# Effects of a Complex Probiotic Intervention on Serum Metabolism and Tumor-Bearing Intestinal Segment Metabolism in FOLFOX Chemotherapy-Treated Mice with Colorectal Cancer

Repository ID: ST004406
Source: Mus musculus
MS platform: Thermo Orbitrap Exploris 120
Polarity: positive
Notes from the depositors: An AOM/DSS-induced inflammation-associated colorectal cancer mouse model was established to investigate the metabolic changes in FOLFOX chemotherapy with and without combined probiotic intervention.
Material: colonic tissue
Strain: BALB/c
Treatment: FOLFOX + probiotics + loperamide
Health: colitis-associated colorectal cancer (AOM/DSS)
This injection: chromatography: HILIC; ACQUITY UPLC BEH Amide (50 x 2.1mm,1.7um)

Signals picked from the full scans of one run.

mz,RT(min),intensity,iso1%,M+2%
207.097,0.74,1.5e6,-,-
690.506,0.74,7.4e5,33,-
150.055,0.74,6.8e5,-,-
198.185,0.74,3.4e5,-,-
529.529,0.74,3.4e5,54,-
813.681,0.74,3.3e5,-,-
180.174,0.74,3.2e5,-,-
337.273,0.74,2.3e5,-,-
270.315,0.75,8.4e5,20,-
337.237,0.75,7.3e5,23,-
177.087,0.76,2.2e6,-,-
217.118,0.76,2.2e6,-,-
251.077,0.76,1.6e6,11,-
187.107,0.76,7.6e5,-,-
166.050,0.76,7.5e5,-,-
159.076,0.76,6.5e5,-,-
509.287,0.76,4.6e5,-,-
372.274,0.76,3.6e5,-,-
432.238,0.76,3.3e5,-,-
811.662,0.76,2.9e5,48,-
415.211,0.76,2.9e5,-,-
496.419,0.76,2.7e5,-,-
448.342,0.78,7.4e5,35,-
291.079,0.78,5.6e5,-,-
398.290,0.78,5.3e5,26,-
348.217,0.78,4.7e5,-,-
802.593,0.78,3.6e5,42,-
729.595,0.78,3.3e5,-,-
212.118,0.78,3.3e5,-,-
111.091,0.78,2.5e5,-,-
660.512,0.78,2.2e5,-,-
175.086,0.79,7.3e5,-,-
430.404,0.79,4.8e5,-,-
234.123,0.79,2.5e5,-,-
811.672,0.79,2.5e5,58,-
312.217,0.79,2.3e5,-,-
274.274,0.80,2.0e6,19,-
428.373,0.80,1.4e6,28,-
110.071,0.80,1.3e6,-,-
232.129,0.80,7.2e5,-,-
99.092,0.80,5.2e5,-,-
214.118,0.80,4.9e5,-,-
171.055,0.80,4.8e5,-,-
325.321,0.80,4.0e5,-,-
267.108,0.80,3.4e5,-,-
224.076,0.80,3.4e5,-,-
120.065,0.80,3.2e5,-,-
868.643,0.80,2.9e5,-,-
320.294,0.80,2.6e5,-,-
173.071,0.81,2.3e6,11,-
242.284,0.81,1.8e6,16,-
460.269,0.81,1.1e6,29,-
282.119,0.81,1.0e6,-,-
346.331,0.81,9.4e5,21,-
167.081,0.81,6.2e5,-,-
731.607,0.81,5.4e5,-,-
426.358,0.81,5.2e5,-,-
444.332,0.81,4.5e5,-,-
253.093,0.81,4.0e5,-,-
440.300,0.81,3.8e5,-,-
246.069,0.81,3.6e5,-,-
363.253,0.81,3.4e5,-,-
701.561,0.81,2.8e5,-,-
526.431,0.81,2.8e5,-,-
842.628,0.81,2.7e5,55,-
427.151,0.81,2.4e5,-,-
247.053,0.81,2.3e5,-,-
200.237,0.82,1.0e6,-,-
286.310,0.82,1.0e6,-,-
122.081,0.82,5.9e5,-,-
705.586,0.82,5.3e5,-,-
344.212,0.82,4.6e5,32,-
129.102,0.82,2.8e5,-,-
421.256,0.82,2.6e5,-,-
242.077,0.82,2.2e5,-,-
174.123,0.83,4.1e5,-,-
206.066,0.83,3.9e5,-,-
81.045,0.83,3.7e5,-,-
417.304,0.83,3.7e5,-,-
152.070,0.83,2.2e5,-,-
83.060,0.84,2.2e6,-,-
88.112,0.84,2.1e6,-,-
189.066,0.84,1.3e6,-,-
231.058,0.84,1.2e6,17,-
426.148,0.84,9.4e5,-,-
149.071,0.84,9.4e5,-,-
99.055,0.84,5.0e5,-,-
97.076,0.84,5.0e5,-,-
142.035,0.84,3.1e5,-,-
124.024,0.84,2.8e5,-,-
392.164,0.84,2.6e5,-,-
309.109,0.84,2.3e5,-,-
207.076,0.84,2.2e5,-,-
414.285,0.84,2.2e5,-,-
417.224,0.84,2.1e5,-,-
165.051,0.85,1.9e6,-,-
181.028,0.85,1.0e6,-,-
393.225,0.85,9.6e5,25,-
140.002,0.85,8.6e5,-,-
388.269,0.85,8.2e5,25,-
183.061,0.85,4.4e5,-,-
118.086,0.85,4.3e5,-,-
97.039,0.85,3.6e5,-,-
294.119,0.85,3.0e5,-,-
167.048,0.85,2.9e5,-,-
146.060,0.85,2.8e5,-,-
122.071,0.85,2.7e5,-,-
158.060,0.85,2.6e5,-,-
337.085,0.85,2.6e5,-,-
72.081,0.85,2.5e5,-,-
849.559,0.85,2.5e5,53,-
704.579,0.86,1.6e6,-,-
235.119,0.86,7.5e5,-,-
191.081,0.86,6.9e5,-,-
129.066,0.86,5.6e5,-,-
363.082,0.86,2.5e5,-,-
317.182,0.86,2.4e5,-,-
326.088,0.88,2.5e6,14,-
409.199,0.88,6.8e5,-,-
258.144,0.88,4.8e5,-,-
218.092,0.88,4.5e5,-,-
260.160,0.88,3.9e5,-,-
214.253,0.88,3.9e5,-,-
286.176,0.88,2.2e5,-,-
400.306,0.89,7.7e5,26,-
377.230,0.89,6.7e5,-,-
284.295,0.89,5.7e5,-,-
319.227,0.89,5.3e5,-,-
393.204,0.89,4.0e5,-,-
301.216,0.89,3.3e5,-,-
104.070,0.89,2.8e5,-,-
313.273,0.89,2.7e5,-,-
449.266,0.89,2.7e5,-,-
272.294,0.89,2.5e5,-,-
485.287,0.90,1.8e6,27,-
154.097,0.90,1.7e6,10,-
215.102,0.90,1.0e6,-,-
467.277,0.90,9.6e5,29,-
262.139,0.90,8.6e5,-,-
371.229,0.90,6.3e5,-,-
507.269,0.90,6.2e5,27,-
356.104,0.90,6.2e5,-,-
300.289,0.90,6.2e5,-,-
340.130,0.90,4.8e5,-,-
523.243,0.90,4.7e5,28,-
274.155,0.90,4.5e5,-,-
439.143,0.90,4.3e5,22,-
702.399,0.90,3.9e5,-,-
282.279,0.90,3.6e5,-,-
313.154,0.90,2.7e5,-,-
201.087,0.91,2.8e6,9,-
335.221,0.91,1.7e6,22,-
288.155,0.91,1.4e6,12,-
317.211,0.91,1.3e6,24,-
325.103,0.91,9.0e5,-,-
273.090,0.91,7.1e5,16,-
240.095,0.91,5.6e5,-,-
256.069,0.91,4.9e5,-,-
125.038,0.91,4.6e5,-,-
341.073,0.91,4.1e5,-,-
169.060,0.91,3.4e5,-,-
391.188,0.91,2.9e5,-,-
137.046,0.92,8.9e5,-,-
402.358,0.92,5.9e5,-,-
316.284,0.92,4.2e5,-,-
375.213,0.92,2.7e5,-,-
278.135,0.92,2.3e5,-,-
423.214,0.93,1.9e6,23,7
140.118,0.93,5.4e5,-,-
326.111,0.93,2.3e5,-,-
170.092,0.94,9.7e5,-,-
432.420,0.94,3.2e5,-,-
446.399,0.94,2.7e5,-,-
310.137,0.94,2.3e5,-,-
186.221,0.95,2.4e6,14,-
248.124,0.95,6.7e5,-,-
286.080,0.95,3.7e5,-,-
355.249,0.95,3.3e5,-,-
200.996,0.95,3.1e5,-,-
270.106,0.95,3.0e5,-,-
531.309,0.95,2.6e5,-,-
283.103,0.96,3.1e6,11,-
321.059,0.96,1.9e6,12,7
305.085,0.96,1.1e6,15,-
199.999,0.96,5.2e5,-,-
238.118,0.96,4.1e5,-,-
104.992,0.96,2.8e5,-,-
107.967,0.96,2.2e5,-,-
119.081,0.98,1.4e6,-,-
74.060,0.98,1.1e6,-,-
188.201,0.98,9.2e5,-,-
126.102,0.98,3.1e5,-,-
113.046,0.98,2.8e5,-,-
86.096,0.98,2.4e5,-,-
244.129,0.99,1.9e6,12,-
334.155,0.99,1.2e6,22,-
272.160,0.99,1.2e6,12,-
158.165,0.99,5.0e5,-,-
88.050,0.99,3.3e5,-,-
188.176,0.99,2.4e5,-,-
184.003,0.99,2.2e5,-,-
199.001,1.00,7.1e5,-,-
132.102,1.00,6.3e5,-,-
350.171,1.00,3.0e5,-,-
232.129,1.02,1.3e6,-,-
375.130,1.02,6.3e5,19,-
270.085,1.02,4.5e5,-,-
254.111,1.02,3.4e5,-,-
251.048,1.02,2.8e5,-,-
70.029,1.03,1.9e6,6,-
307.075,1.03,9.8e5,14,-
184.064,1.03,8.0e5,-,-
416.301,1.04,1.5e6,-,-
262.140,1.04,1.1e6,-,-
161.071,1.04,3.5e5,-,-
305.153,1.04,3.4e5,-,-
96.922,1.04,3.4e5,-,-
350.211,1.04,3.2e5,-,-
300.253,1.04,2.8e5,-,-
174.066,1.04,2.5e5,-,-
368.167,1.04,2.5e5,-,-
112.896,1.04,2.5e5,-,-
80.948,1.04,2.4e5,-,-
162.055,1.04,2.2e5,-,-
331.205,1.05,9.4e5,18,-
87.055,1.05,7.8e5,-,-
177.066,1.05,6.7e5,-,-
468.405,1.05,6.0e5,-,-
326.215,1.05,4.8e5,25,-
88.076,1.05,4.2e5,-,-
239.102,1.05,3.9e5,-,-
650.439,1.05,3.2e5,43,-
490.389,1.05,3.2e5,32,-
323.110,1.05,2.9e5,-,-
175.050,1.05,2.8e5,-,-
126.066,1.05,2.4e5,-,-
260.053,1.06,5.1e5,-,-
125.071,1.06,4.5e5,-,-
156.984,1.06,2.2e5,-,-
733.996,1.08,8.4e5,-,-
741.098,1.08,7.3e5,-,-
244.079,1.08,7.3e5,-,-
731.999,1.08,7.3e5,-,-
739.101,1.08,5.8e5,-,-
79.230,1.08,5.8e5,-,-
743.095,1.08,5.6e5,-,-
79.008,1.08,4.8e5,-,-
718.021,1.08,4.5e5,-,-
79.452,1.08,4.3e5,-,-
204.097,1.08,3.9e5,-,-
730.002,1.08,3.9e5,-,-
737.990,1.08,3.9e5,-,-
745.093,1.08,3.8e5,-,-
720.019,1.08,3.6e5,-,-
737.104,1.08,3.3e5,-,-
716.024,1.08,3.2e5,-,-
735.993,1.09,6.4e5,-,-
235.107,1.09,2.6e5,-,-
236.113,1.10,1.1e6,9,-
89.071,1.10,2.2e5,-,-
177.043,1.11,2.6e6,-,-
204.086,1.11,1.7e6,9,-
444.056,1.11,1.0e6,20,-
113.034,1.11,1.0e6,-,-
222.097,1.11,1.0e6,10,-
245.076,1.11,9.6e5,10,-
660.063,1.11,6.5e5,-,-
656.069,1.11,4.1e5,-,-
442.059,1.11,3.7e5,-,-
503.051,1.11,3.0e5,-,-
339.047,1.11,2.6e5,-,-
262.103,1.11,2.4e5,-,-
389.056,1.11,2.4e5,-,-
817.075,1.11,2.3e5,-,-
340.047,1.12,3.0e6,-,-
285.047,1.12,2.5e6,-,-
179.040,1.12,2.5e6,-,-
707.075,1.12,2.4e6,8,-
336.053,1.12,2.1e6,-,-
287.044,1.12,1.6e6,-,-
283.050,1.12,1.5e6,-,-
342.044,1.12,1.3e6,-,-
721.055,1.12,1.3e6,-,-
446.053,1.12,1.2e6,17,55
79.230,1.12,1.0e6,-,-
499.057,1.12,9.4e5,-,-
79.008,1.12,8.8e5,-,-
286.103,1.12,8.6e5,12,-
79.452,1.12,8.2e5,-,-
554.057,1.12,7.6e5,52,41
181.037,1.12,7.5e5,-,-
497.060,1.12,7.4e5,-,-
553.058,1.12,7.4e5,-,-
658.066,1.12,7.0e5,-,-
501.054,1.12,6.9e5,-,-
186.076,1.12,6.5e5,-,-
873.074,1.12,6.2e5,-,-
551.061,1.12,5.9e5,-,-
154.061,1.12,5.7e5,-,-
662.060,1.12,5.7e5,-,-
393.050,1.12,5.7e5,-,-
607.060,1.12,5.6e5,47,57
391.053,1.12,5.6e5,-,-
605.062,1.12,5.5e5,-,-
872.076,1.12,5.3e5,-,-
289.041,1.12,5.1e5,-,-
79.674,1.12,4.4e5,-,-
78.786,1.12,4.4e5,-,-
550.062,1.12,4.0e5,-,-
606.061,1.12,3.6e5,-,-
344.041,1.12,3.4e5,-,-
495.063,1.12,3.1e5,-,-
723.052,1.12,3.0e5,-,-
603.065,1.12,2.9e5,60,-
450.047,1.12,2.9e5,-,-
870.079,1.12,2.5e5,-,-
84.081,1.13,1.5e6,7,-
552.059,1.13,7.9e5,-,-
874.073,1.13,7.2e5,75,56
871.077,1.13,3.4e5,-,-
395.047,1.13,3.1e5,-,-
664.058,1.13,2.5e5,-,-
819.072,1.13,2.5e5,-,-
232.044,1.13,2.3e5,-,-
257.113,1.17,1.0e6,15,-
466.389,1.19,4.0e5,-,-
1194.089,1.20,1.0e6,-,-
154.072,1.20,5.1e5,-,-
361.991,1.20,4.4e5,-,-
821.069,1.20,3.0e5,-,-
377.965,1.20,2.7e5,-,-
119.035,1.21,1.3e6,7,-
210.134,1.21,7.1e5,-,-
115.063,1.21,5.2e5,-,-
200.078,1.21,3.7e5,-,-
181.009,1.21,3.6e5,-,-
227.125,1.21,3.3e5,-,-
196.983,1.21,3.2e5,-,-
168.051,1.21,3.0e5,-,-
160.061,1.21,2.4e5,-,-
311.040,1.22,6.8e5,-,-
178.072,1.22,4.0e5,-,-
540.446,1.22,2.7e5,-,-
251.101,1.22,2.6e5,-,-
674.319,1.22,2.2e5,-,-
1192.092,1.23,7.8e5,-,-
652.337,1.23,6.3e5,45,-
227.970,1.23,3.9e5,-,-
110.035,1.23,3.6e5,-,-
567.143,1.23,2.2e5,-,-
137.028,1.24,6.1e5,-,-
1190.095,1.24,5.8e5,25,-
510.451,1.24,4.5e5,49,-
404.142,1.24,3.4e5,-,-
1195.085,1.24,3.2e5,-,-
243.944,1.24,2.7e5,-,-
1196.086,1.25,8.1e5,20,77
137.002,1.25,8.1e5,-,-
137.087,1.25,6.7e5,-,-
1188.096,1.25,2.7e5,-,-
137.079,1.26,3.0e5,-,-
211.996,1.29,2.4e5,-,-
180.032,1.31,1.5e6,-,-
168.032,1.31,2.6e5,-,-
741.098,1.32,7.4e5,-,-
735.993,1.32,6.8e5,-,-
743.095,1.32,5.8e5,-,-
739.100,1.32,5.6e5,-,-
720.019,1.32,4.3e5,-,-
716.024,1.32,4.1e5,-,-
754.397,1.32,4.0e5,-,-
745.092,1.32,3.8e5,-,-
730.002,1.32,3.5e5,-,-
737.104,1.32,2.9e5,-,-
722.015,1.32,2.5e5,-,-
137.039,1.33,2.4e6,-,-
258.108,1.33,2.0e6,-,-
279.170,1.33,1.4e6,17,-
331.205,1.33,1.2e6,19,-
112.050,1.33,1.1e6,-,-
394.147,1.33,9.2e5,-,-
218.113,1.33,5.5e5,-,-
508.436,1.33,5.3e5,33,-
220.096,1.33,4.9e5,-,-
256.069,1.33,4.2e5,-,-
484.436,1.33,4.1e5,35,-
240.095,1.33,3.2e5,-,-
297.126,1.33,2.6e5,-,-
558.318,1.33,2.3e5,-,-
326.215,1.33,2.1e5,-,-
482.421,1.34,2.7e6,33,-
504.404,1.34,9.8e5,37,-
343.295,1.34,7.8e5,19,-
554.287,1.34,6.0e5,23,-
371.167,1.34,4.4e5,-,-
181.009,1.34,3.8e5,-,-
506.420,1.34,3.2e5,-,-
156.984,1.34,2.9e5,-,-
296.063,1.34,2.3e5,-,-
139.050,1.35,1.1e6,-,-
